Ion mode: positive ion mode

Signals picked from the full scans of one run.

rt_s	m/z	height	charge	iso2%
1075	242.890	3.9e1	-	-
1075	126.969	3.7e1	-	-
1075	117.936	3.2e1	-	-
1075	136.459	1.6e1	-	-
1075	105.956	1.5e1	-	-
1075	373.813	1.4e1	-	-
1075	597.639	1.4e1	-	-
1076	304.895	5.9e1	-	-
1076	288.900	2.7e1	-	-
1076	525.725	2.4e1	-	-
1076	217.862	1.4e1	-	-
1077	410.774	3.4e1	-	-
1077	127.454	2.2e1	-	-
1077	148.469	1.6e1	-	-
1077	351.871	2.1e1	-	-
1078	414.750	6.6e1	1	-
1078	305.868	6.4e1	-	-
1078	185.961	6.3e1	-	-
1078	532.694	1.5e1	-	-
1078	210.925	5.3e1	-	-
1078	503.754	2.8e1	-	-
1078	457.748	1.5e1	-	-
1079	385.828	6.5e1	-	-
1079	335.880	1.5e1	-	-
1079	223.913	3.8e1	-	-
1079	185.919	2.8e1	-	-
1079	134.478	2.3e1	-	-
1079	644.612	1.2e1	-	-
1080	309.846	2.8e1	-	-
1080	453.768	2.5e1	-	-
1080	246.408	1.6e1	-	-
1080	310.847	6.0e1	-	-
1080	165.448	5.7e1	-	-
1080	242.885	2.0e1	-	-
1080	603.633	1.6e1	-	-
1080	180.987	1.3e1	-	-
1081	410.774	4.6e1	-	-
1081	652.658	1.5e1	-	-
1081	699.617	1.2e1	-	-
1081	133.972	3.1e1	-	-
